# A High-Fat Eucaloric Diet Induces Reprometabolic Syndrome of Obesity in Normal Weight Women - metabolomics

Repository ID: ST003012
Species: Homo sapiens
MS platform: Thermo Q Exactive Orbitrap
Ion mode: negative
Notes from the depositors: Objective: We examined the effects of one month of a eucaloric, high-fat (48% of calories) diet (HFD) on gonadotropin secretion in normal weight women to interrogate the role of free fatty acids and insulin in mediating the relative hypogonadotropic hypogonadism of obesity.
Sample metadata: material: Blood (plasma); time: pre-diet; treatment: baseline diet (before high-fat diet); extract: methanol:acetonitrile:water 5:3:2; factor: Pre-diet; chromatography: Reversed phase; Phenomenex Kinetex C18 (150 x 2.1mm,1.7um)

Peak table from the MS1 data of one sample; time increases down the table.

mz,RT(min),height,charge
137.939,3.67,6.8e4,-
129.019,3.67,6.7e4,-
174.041,3.68,3.7e5,-
163.025,3.68,3.1e5,-
133.014,3.68,2.6e5,-
121.014,3.68,1.7e5,-
151.025,3.68,1.4e5,-
126.030,3.68,1.3e5,-
159.999,3.68,1.1e5,-
148.025,3.68,8.8e4,-
82.016,3.69,9.4e4,-
201.052,3.69,8.2e4,-
114.948,3.69,8.2e4,-
262.988,3.69,7.8e4,-
182.950,3.70,2.2e5,-
144.030,3.70,1.3e5,-
162.086,3.70,9.6e4,-
139.061,3.70,7.5e4,-
66.016,3.70,7.4e4,-
92.013,3.70,7.3e4,-
106.037,3.71,3.9e5,-
80.000,3.71,1.7e5,-
317.127,3.71,1.0e5,-
106.028,3.71,8.6e4,-
245.116,3.71,8.0e4,-
151.070,3.71,7.5e4,-
192.089,3.71,5.7e4,-
142.943,3.72,6.8e4,-
176.065,3.72,4.5e4,-
198.042,3.73,1.4e5,-
201.957,3.73,1.6e5,-
76.987,3.73,8.2e4,-
174.933,3.73,7.8e4,-
365.219,3.73,7.1e4,-
594.376,3.73,6.5e4,-
153.030,3.73,5.0e4,-
132.922,3.74,1.8e5,-
100.924,3.74,8.6e4,-
220.084,3.74,6.9e4,-
671.351,3.74,6.4e4,-
215.093,3.74,5.9e4,-
227.202,3.74,5.7e4,-
168.077,3.74,5.3e4,-
156.944,3.74,1.9e5,-
178.066,3.74,1.3e5,-
185.074,3.74,1.1e5,-
192.082,3.74,9.0e4,-
612.387,3.74,6.7e4,-
403.325,3.74,6.7e4,-
346.993,3.75,4.1e5,-
779.575,3.75,1.2e5,-
593.479,3.75,1.1e5,-
861.550,3.75,9.3e4,-
857.520,3.75,6.5e4,-
595.495,3.76,3.0e5,1
119.035,3.76,2.4e5,-
194.049,3.76,2.1e5,-
743.544,3.76,2.1e5,-
134.893,3.76,2.0e5,-
768.547,3.76,1.9e5,-
288.073,3.76,1.8e5,-
898.492,3.76,1.6e5,1
866.466,3.76,9.9e4,1
152.082,3.76,7.4e4,-
790.539,3.76,4.5e4,-
86.062,3.76,4.1e4,-
794.571,3.76,1.1e5,-
700.529,3.76,9.8e4,1
93.399,3.76,5.8e4,-
136.891,3.76,5.6e4,-
217.854,3.77,1.9e5,-
253.217,3.77,5.6e4,-
305.198,3.77,3.8e4,-
866.593,3.77,4.1e5,1
716.525,3.77,2.9e5,1
91.841,3.77,7.3e4,-
453.271,3.77,7.1e4,-
846.623,3.77,6.3e4,-
617.480,3.77,4.2e4,-
256.846,3.78,4.0e5,-
239.078,3.78,3.9e5,-
351.203,3.78,2.1e5,-
818.593,3.78,1.7e5,1
257.847,3.78,1.0e5,-
201.906,3.78,1.0e5,-
844.609,3.78,8.2e4,1
744.548,3.78,8.1e4,-
793.584,3.78,7.2e4,-
174.886,3.78,7.2e4,-
871.692,3.78,6.7e4,-
85.173,3.78,6.6e4,-
748.529,3.78,5.2e4,-
816.577,3.78,4.6e4,-
722.514,3.78,4.2e4,-
324.834,3.78,3.8e4,-
254.852,3.78,3.8e4,-
285.083,3.78,3.7e5,-
778.566,3.78,2.5e5,-
804.577,3.78,2.2e5,1
830.594,3.78,1.2e5,1
129.975,3.78,1.1e5,-
252.904,3.78,1.0e5,-
524.279,3.78,9.0e4,-
207.105,3.78,7.9e4,-
857.676,3.78,7.9e4,-
164.034,3.78,7.8e4,-
832.608,3.78,7.7e4,-
167.020,3.78,6.3e4,-
235.073,3.78,6.2e4,-
91.953,3.78,5.5e4,-
802.561,3.78,4.9e4,-
272.821,3.78,4.6e4,-
242.176,3.78,4.1e4,-
920.565,3.78,4.0e4,-
200.889,3.78,3.8e4,-
180.972,3.79,4.0e5,-
91.002,3.79,3.7e5,-
173.056,3.79,2.5e5,-
894.549,3.79,1.8e5,1
316.948,3.79,1.5e5,-
102.955,3.79,1.1e5,-
102.018,3.79,8.1e4,-
274.886,3.79,7.5e4,-
342.873,3.79,7.3e4,-
320.891,3.79,6.6e4,-
202.046,3.79,6.2e4,-
105.018,3.79,5.8e4,-
84.989,3.79,3.9e4,-
104.953,3.79,3.5e4,-
248.961,3.80,3.9e5,-
196.022,3.80,3.5e5,-
101.932,3.80,2.6e5,-
128.958,3.80,2.2e5,-
262.976,3.80,2.1e5,-
116.034,3.80,1.7e5,-
387.115,3.80,1.5e5,-
145.923,3.80,1.4e5,-
330.964,3.80,1.3e5,-
98.938,3.80,1.1e5,-
154.996,3.80,1.1e5,-
159.040,3.80,9.7e4,-
185.915,3.80,8.7e4,-
142.928,3.80,8.2e4,-
634.335,3.80,8.2e4,-
850.560,3.80,7.2e4,-
102.931,3.80,6.8e4,-
216.062,3.80,6.4e4,-
130.050,3.80,5.2e4,-
142.050,3.80,4.7e4,-
193.926,3.80,4.6e4,-
113.925,3.80,4.6e4,-
264.935,3.80,4.2e4,-
155.045,3.80,4.1e4,-
144.066,3.80,4.0e4,-
266.919,3.80,4.0e4,-
564.331,3.80,3.4e5,1
194.988,3.80,2.3e5,-
342.000,3.80,1.3e5,-
636.351,3.80,8.6e4,-
461.965,3.80,8.3e4,-
117.054,3.80,7.5e4,-
341.109,3.80,7.4e4,-
131.070,3.80,5.8e4,-
656.319,3.80,5.6e4,-
538.315,3.80,5.4e4,-
344.980,3.80,5.3e4,-
401.131,3.80,4.8e4,-
138.018,3.80,3.8e4,-
347.003,3.81,3.3e5,-
172.997,3.81,1.5e5,-
478.295,3.81,1.4e5,-
348.998,3.81,1.4e5,-
137.023,3.81,8.5e4,-
908.564,3.81,8.3e4,1
638.369,3.81,5.9e4,-
189.016,3.81,5.3e4,-
368.985,3.81,4.8e4,-
858.680,3.81,4.4e4,-
747.567,3.81,4.1e4,-
144.044,3.81,2.8e4,-
578.347,3.81,3.1e5,-
348.001,3.81,2.8e5,-
155.991,3.81,2.4e5,-
142.974,3.81,2.0e5,-
71.012,3.81,1.8e5,-
792.580,3.81,1.3e5,-
480.310,3.81,1.2e5,-
209.004,3.81,1.1e5,-
276.992,3.81,8.7e4,-
170.006,3.81,8.4e4,-
650.366,3.81,6.9e4,-
652.384,3.81,5.2e4,-
648.351,3.81,4.9e4,-
506.325,3.81,4.2e4,-
164.071,3.81,4.0e4,-
199.170,3.81,4.0e4,-
680.415,3.81,3.9e4,-
201.113,3.81,3.6e4,-
666.400,3.81,3.4e4,-
240.077,3.81,3.3e4,-
